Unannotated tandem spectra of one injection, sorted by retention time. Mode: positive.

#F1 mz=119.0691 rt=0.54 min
95.9454 62
96.9927 100
100.0723 30

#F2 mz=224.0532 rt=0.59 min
116.0485 5
136.0745 8
141.0237 6
146.0943 4
162.0550 100
163.0595 11
180.1046 6
206.0412 10
206.0918 10

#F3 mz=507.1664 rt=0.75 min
81.0333 6
129.0917 5
136.0785 6
149.0312 5
149.0553 8
161.0074 6
166.0876 29
202.0389 5
217.9408 5
231.0648 5
239.0238 7
265.0778 100
265.1154 5
266.0810 22
267.1613 7
285.0975 5
286.0169 6
296.1661 6
344.0674 8
353.0268 6
362.0639 5
364.0347 7
383.1538 6
391.0277 7
394.0683 6
398.9168 5
437.9720 8
472.0015 5

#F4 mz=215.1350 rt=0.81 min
116.0703 100
117.0704 6
215.1385 60

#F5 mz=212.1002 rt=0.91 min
89.0587 12
94.0231 4
133.0908 12
152.0817 15
160.0416 5
166.0953 5
168.1140 4
177.1102 8
194.0914 6
195.1220 100
196.1237 9
212.1016 53

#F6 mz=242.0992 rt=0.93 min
80.0501 5
82.0686 8
124.1158 11
138.0919 8
154.9040 5
170.0776 7
171.9896 4
175.0392 10
177.0505 6
199.0583 6
218.0661 7
221.9856 8
224.0771 5
240.1422 5
242.0959 100

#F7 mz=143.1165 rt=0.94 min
97.9694 9
101.0094 9
113.9677 9
114.0711 6
114.0889 5
125.9846 9
133.0328 100
133.0622 11
139.0003 9
143.1141 23

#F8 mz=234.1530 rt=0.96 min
84.0427 14
86.0971 30
132.1008 100
136.0771 15
139.1016 15
153.0539 21
161.0633 17
168.9777 14
174.0540 25
186.1107 18
187.1478 27
190.0845 24
205.9762 15
208.0061 15
208.9540 17
215.1319 39
232.0861 18
234.1542 30

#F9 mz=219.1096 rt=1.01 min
86.0962 5
90.0545 21
91.0575 6
103.0723 6
113.0505 4
128.0672 7
130.0544 8
142.0825 5
154.0546 10
158.1162 14
166.0757 5
178.9406 4
184.0953 16
187.0659 5
191.9950 5
193.0591 5
196.9898 7
201.0038 5
202.1069 19
216.0698 6
217.1033 100
217.1393 7
219.1087 62

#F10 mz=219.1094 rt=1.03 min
90.0563 12
103.0758 6
115.9323 5
116.1044 6
131.9503 7
136.9325 4
139.1261 10
148.0567 4
154.0516 5
158.1156 5
163.0282 4
184.0949 10
191.0601 6
200.0910 5
200.1313 5
202.1047 8
217.1052 100
219.1078 52

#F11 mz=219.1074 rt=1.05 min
90.0548 6
116.0381 11
126.0423 8
130.0463 6
154.0450 15
163.0851 8
171.0610 6
174.0517 7
176.9529 8
176.9863 6
179.0280 4
182.0797 4
184.0996 5
200.0364 4
205.0395 8
209.0690 8
216.9967 5
217.1033 100
219.1046 54

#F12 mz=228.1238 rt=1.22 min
93.0719 9
125.9578 5
136.0748 7
138.0585 9
139.0459 8
141.0250 6
147.0817 14
153.0988 9
154.0867 8
157.0524 6
157.9717 5
161.0476 10
162.9789 7
164.1107 8
170.9450 6
182.0968 7
182.1108 8
182.9500 5
185.0109 8
186.9878 7
187.0228 10
203.0267 6
204.9644 8
209.0784 22
210.1133 5
211.9978 7
217.0594 7
228.1246 100

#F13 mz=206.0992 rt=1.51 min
118.0651 5
132.0788 4
144.0791 7
146.0583 25
159.0925 5
188.0702 100
189.0717 12

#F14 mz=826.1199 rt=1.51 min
80.9187 4
145.8153 9
188.0697 13
189.0711 8
205.0946 29
207.0593 4
211.0602 4
351.9561 4
354.9190 4
389.9461 6
393.9548 5
475.9888 5
540.0052 6
558.0220 5
558.9399 4
578.2484 4
622.0283 100
622.2758 7
623.0301 24
643.6514 5
721.2184 5
805.9711 4

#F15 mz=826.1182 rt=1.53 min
118.0640 4
188.0727 18
205.0949 15
477.9962 5
539.9969 4
622.0309 100
623.0292 10

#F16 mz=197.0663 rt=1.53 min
89.0520 11
97.0477 9
123.0704 12
133.0702 10
140.0447 33
153.0851 5
154.0732 7
154.1044 9
155.0582 8
166.0196 14
169.0703 12
174.9782 11
175.0618 16
178.0889 9
179.0853 10
197.0637 100

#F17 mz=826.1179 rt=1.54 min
146.0588 7
188.0709 26
205.0962 16
206.1029 6
245.9377 8
477.9973 11
540.0092 8
558.0205 5
622.0281 100
623.0338 17

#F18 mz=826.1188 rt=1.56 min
188.0683 21
205.0960 26
540.0051 4
622.0296 100
623.0309 16

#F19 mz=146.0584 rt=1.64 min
86.0942 5
118.0067 7
118.0628 52
125.0238 6
131.9618 5
144.0711 7
146.0600 100

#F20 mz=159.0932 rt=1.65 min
78.9946 10
103.0521 7
106.9893 31
112.0705 7
113.9565 8
114.9698 16
115.0517 8
125.0030 27
125.9654 6
130.0637 23
132.0785 27
134.9862 5
142.0856 6
145.9385 7
152.9949 6
159.0902 100

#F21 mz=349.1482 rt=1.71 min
118.0861 7
131.0824 5
139.0874 5
140.1066 4
174.9972 4
188.0788 6
190.0681 6
205.0954 5
217.0841 8
219.0758 8
222.8996 5
227.0021 4
230.8152 5
231.0130 4
244.0847 4
270.0710 6
289.0191 4
305.0255 5
319.0032 5
332.1307 5
347.2121 7
349.1444 100

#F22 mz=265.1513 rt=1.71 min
84.9614 64
101.0594 36
165.1023 100
166.0869 31
173.0611 51
174.0905 39
189.1283 38
217.0159 51
218.0749 36
219.0596 31
222.1868 41
224.0356 57
229.0891 62
246.1124 36
248.0943 43
255.0951 33

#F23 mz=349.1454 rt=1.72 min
136.0407 6
157.0829 6
164.9856 6
166.0623 7
169.0619 6
170.0763 7
183.0885 8
188.0714 9
207.2151 6
217.0979 6
227.2010 7
268.1007 7
272.1220 6
277.0242 8
283.0978 5
289.0596 5
299.9750 5
302.0549 6
312.1032 4
322.8578 6
325.0112 4
325.0533 5
327.0033 9
332.1277 8
349.1452 100

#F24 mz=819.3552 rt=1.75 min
192.0762 9
199.0766 8
236.1007 9
240.0991 7
289.0124 11
332.0354 7
342.1404 12
402.1657 8
454.0604 7
459.4363 10
491.2245 8
541.0562 8
586.7742 12
592.8926 9
608.0228 8
610.2853 17
622.0032 10
643.8793 9
644.0032 11
656.0017 8
676.9211 11
688.0522 9
702.7584 11
760.4255 10
762.8732 9
801.3232 15
802.3311 8
819.3574 100

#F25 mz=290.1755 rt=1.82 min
81.0327 35
95.0493 46
101.0615 94
102.0635 68
124.0447 40
129.1040 74
166.0848 29
167.0819 41
189.1245 28
195.0500 32
199.0690 37
231.0894 44
232.0891 46
239.0825 43
250.0096 41
263.1269 35
272.1699 34
279.0965 35
287.3384 29
288.1778 59
290.1718 100

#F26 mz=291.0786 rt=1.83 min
86.0625 4
119.0480 5
132.0646 6
132.0992 6
138.0693 6
146.0200 4
152.1089 5
155.1005 4
167.0691 5
177.1507 5
190.0867 6
198.1220 5
199.0698 6
216.0448 5
219.0706 5
221.0731 10
230.1732 5
231.0774 6
234.0620 7
246.0415 4
249.1831 5
251.0847 6
253.0156 7
257.0716 5
271.9807 5
274.1553 6
289.0949 13
289.1751 100

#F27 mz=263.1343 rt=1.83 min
132.0999 6
261.1297 100
263.1342 23

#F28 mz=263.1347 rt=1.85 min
261.1304 100
263.1354 33

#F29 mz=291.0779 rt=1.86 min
114.9997 8
130.0529 8
132.0398 8
139.0419 11
155.0740 9
159.0385 10
159.0724 10
175.0573 8
182.0871 12
195.0537 11
195.0808 9
203.0547 7
207.0526 12
221.0656 11
222.0126 12
225.0376 8
226.0693 8
231.0909 9
244.0767 8
247.0520 10
249.0378 8
250.0427 9
265.0975 7
277.0900 8
283.1047 10
289.0899 57
289.1776 17
291.0806 100

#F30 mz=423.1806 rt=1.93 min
136.0623 6
175.1086 4
178.0827 4
192.0459 4
198.0955 5
235.0841 4
249.1603 4
258.0313 4
261.1285 19
266.0787 4
272.0985 4
279.7346 5
292.1440 5
304.0571 4
306.1430 4
311.0618 5
316.1003 6
319.2004 5
333.0699 6
338.9110 4
351.1689 4
378.2126 6
387.1539 4
392.1896 5
421.1110 75
421.1745 9
421.2174 5
423.1817 100

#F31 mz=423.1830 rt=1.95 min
84.9597 8
144.0151 7
151.0317 6
181.0683 5
195.0552 6
203.1051 7
205.0168 5
206.0356 5
206.9688 7
214.8613 5
229.0764 6
229.1460 6
232.0748 10
240.0875 5
241.0275 8
252.0848 5
284.1149 5
290.0952 5
303.1550 7
313.2039 5
324.1660 6
363.1037 5
380.0885 5
380.9888 6
405.7976 5
421.1096 100
421.1678 18
423.1826 89

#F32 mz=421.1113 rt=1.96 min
133.9661 4
161.0653 5
171.0603 3
173.1299 3
184.0916 4
194.0403 4
224.1157 3
225.1187 4
229.0695 4
236.1193 4
258.1167 5
261.1254 3
276.0753 4
287.1171 6
305.1631 5
308.1032 7
331.2235 3
339.1249 4
349.1433 3
355.0813 5
371.9646 4
372.2407 3
374.1240 4
384.8437 3
401.1001 3
419.1744 7
419.2106 3
421.1117 100

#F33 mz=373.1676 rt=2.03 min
79.0540 7
86.0980 8
95.0521 8
127.0415 6
132.1067 8
137.0970 8
159.0559 7
185.1605 9
193.0522 6
193.1342 6
202.1184 6
204.0723 6
218.0420 7
227.0965 7
243.9388 11
256.8243 8
283.1363 14
286.1400 6
287.1111 7
288.1761 8
301.1898 10
311.1703 11
323.0697 9
329.0097 7
329.1787 7
336.0995 6
371.1921 52
373.1715 100

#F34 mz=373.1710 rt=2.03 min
122.0751 5
123.1172 4
126.0973 4
133.0841 4
151.0452 4
191.0225 4
194.0826 4
195.7933 4
196.1123 3
199.1899 4
205.0183 5
207.1128 8
209.0922 4
223.1184 4
240.1118 3
259.1159 4
275.0570 3
283.1418 21
290.1325 4
306.6650 4
335.1864 5
353.1425 4
356.1266 3
356.1706 4
371.1524 6
371.1902 40
371.2394 7
373.1733 100

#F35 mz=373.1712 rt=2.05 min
86.0857 3
91.0739 3
114.0950 3
126.0925 3
131.0039 3
136.0805 3
138.0872 3
140.0842 3
147.0781 3
148.0563 5
162.0915 2
165.1166 3
183.0862 3
220.1159 3
227.0932 3
227.1810 5
229.1136 4
236.1107 3
237.1354 8
240.1494 5
250.1263 3
261.1466 5
283.1386 20
284.1461 4
354.1929 4
364.9963 3
371.1902 28
373.1719 100

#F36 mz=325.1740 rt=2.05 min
116.0337 10
117.0380 7
125.0670 15
164.0793 12
164.1038 8
167.0863 9
168.1302 7
170.9227 9
177.1032 7
213.0895 7
213.1187 13
221.1357 7
224.8282 8
225.0909 9
225.1212 19
226.1245 15
230.0648 8
234.1448 7
244.0576 8
280.0096 8
280.1699 7
294.1525 8
303.0725 8
305.1389 11
318.1164 7
323.1385 11
323.1602 9
325.1785 100

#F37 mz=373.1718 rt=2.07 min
86.0955 6
129.0533 4
161.0921 2
170.1009 2
183.0847 3
199.1853 5
205.0736 2
208.0579 2
213.1553 4
222.1240 3
223.1163 3
225.1303 3
227.2099 2
237.1328 5
239.1523 6
259.1271 3
261.1322 2
271.1325 3
282.0991 2
283.1364 28
284.1352 4
298.0964 2
308.9865 3
311.1754 2
355.1484 4
356.1969 3
371.1920 31
373.1697 100

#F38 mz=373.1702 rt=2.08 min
86.0979 4
126.0935 2
133.0841 5
137.0825 3
156.0993 3
165.1124 4
177.1111 4
185.1287 3
199.1818 7
205.7782 2
225.1241 4
227.1727 9
228.1221 2
237.1325 5
239.1469 11
240.1555 6
256.0647 3
283.1394 22
284.1479 5
291.0646 2
291.1689 2
349.0007 3
355.1405 4
358.1800 2
371.0721 3
371.1938 29
371.3785 3
373.1715 100

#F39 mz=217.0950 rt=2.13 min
83.0870 10
100.0359 5
117.0522 5
126.0965 20
129.1048 6
132.0558 8
144.0800 100
145.0776 5
156.1011 13
157.8966 6
162.1229 8
170.1155 34
171.0816 7
171.1211 15
173.1086 5
177.0720 9
183.0372 12
183.0690 12
184.9873 6
186.0912 8
187.0559 8
189.0044 9
191.0615 5
194.0868 9
197.0809 10
211.1208 6
217.0986 56

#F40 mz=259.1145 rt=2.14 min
81.0344 2
115.0250 2
116.0702 5
130.1030 2
135.0287 2
138.0490 2
154.9995 2
168.0305 2
170.0841 2
175.1089 2
176.1407 2
199.0607 2
201.0744 4
212.0595 2
212.1342 3
217.0354 3
219.0821 3
223.1343 3
225.0807 2
231.0209 3
235.0396 2
241.1324 3
247.1242 2
253.8143 2
257.2620 2
259.1145 100

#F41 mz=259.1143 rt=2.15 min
84.0808 3
113.0175 4
119.0892 3
126.0244 5
128.0680 5
129.0491 4
153.9665 4
155.0711 3
172.0793 4
175.1209 4
187.0813 4
188.0501 6
189.1242 4
196.1106 5
207.0087 4
214.0238 5
218.8765 4
219.0741 4
223.1009 5
229.0558 5
234.0504 7
235.0476 7
240.0805 3
241.1092 3
242.0438 5
249.0781 3
250.0190 3
259.1147 100

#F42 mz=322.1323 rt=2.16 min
277.0948 4
319.1339 7
320.1385 100
322.1359 17

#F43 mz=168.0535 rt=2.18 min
107.0905 1
113.0342 1
114.9681 1
117.0408 2
118.9964 1
124.9867 1
126.0431 7
133.0277 1
135.0492 1
139.0506 10
142.0399 1
143.9984 1
146.0389 2
148.0569 7
149.0185 1
151.0300 1
155.0468 1
159.0782 1
163.0291 1
168.0538 100

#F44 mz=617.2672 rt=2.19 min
168.0002 5
227.9272 7
233.0680 6
245.9348 14
246.9201 10
251.0797 12
265.9433 9
267.9405 5
269.9367 10
274.9370 5
285.9473 6
287.9457 5
289.9402 12
290.9256 6
309.9582 6
321.1142 8
331.9539 7
335.1019 100
336.1050 12
351.9614 8
393.9682 18
413.9744 10
415.9752 6
455.9877 8
475.9890 7
477.9890 15
540.0104 31
558.0181 18

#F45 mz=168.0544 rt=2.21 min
84.9592 2
117.0389 1
121.0711 1
122.0434 2
123.0878 1
125.9857 1
126.0438 12
126.0895 1
133.0172 1
135.0496 3
139.0508 18
139.1031 1
142.0364 1
144.0004 1
145.0187 1
148.0562 8
148.9555 2
149.0164 1
149.0485 1
149.1754 1
150.9893 1
151.0220 1
151.0956 1
155.0467 7
159.0518 1
160.0741 1
163.0152 1
168.0540 100

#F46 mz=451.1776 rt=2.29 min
133.0871 4
138.0958 2
158.1192 4
178.0875 2
182.0817 2
199.0567 2
250.1110 2
261.1329 2
290.9699 2
319.1349 37
320.1339 2
321.1379 2
371.2277 3
385.2015 2
389.2077 2
393.1861 2
449.1895 3
449.2419 2
451.1765 100

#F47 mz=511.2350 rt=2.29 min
89.0615 1
131.0696 1
158.1003 2
286.1717 1
287.1418 2
316.0669 1
329.1936 1
349.1838 5
350.1840 2
411.0500 2
425.1375 2
468.2350 2
509.1627 35
511.2368 100

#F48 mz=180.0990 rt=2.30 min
81.0430 4
84.9365 4
101.0951 5
107.0554 7
111.9648 4
113.0256 6
125.0918 5
132.9542 3
133.0422 5
133.0554 5
136.0748 5
149.0625 11
153.0730 3
155.9714 4
162.0576 5
164.0670 6
180.0968 100

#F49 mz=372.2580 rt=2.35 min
89.0604 20
126.0947 4
133.0820 19
138.0879 4
177.1091 12
195.1205 5
204.0188 4
246.9834 4
309.1688 5
327.1407 6
327.2012 96
328.2063 18
329.2130 5
334.9527 5
351.1613 11
352.1555 6
355.1734 4
372.2577 100

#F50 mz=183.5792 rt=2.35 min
113.0344 5
126.0429 31
135.0478 6
139.0505 19
145.0161 14
148.0566 15
159.9675 5
161.0647 100
162.0645 5
163.0251 14
163.0605 4
181.0360 18

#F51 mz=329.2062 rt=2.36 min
89.0593 87
90.0627 5
133.0850 100
134.0887 10
177.1109 39
178.1148 6
221.1376 8
239.1476 7
283.1742 8
327.2005 94

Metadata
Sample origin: Homo sapiens
MS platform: maXis
Study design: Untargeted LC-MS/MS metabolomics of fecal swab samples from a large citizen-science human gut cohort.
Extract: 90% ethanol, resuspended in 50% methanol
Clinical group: unhealthy (not otherwise specified)
Material: feces
Dataset: AmericanGut3K dataset
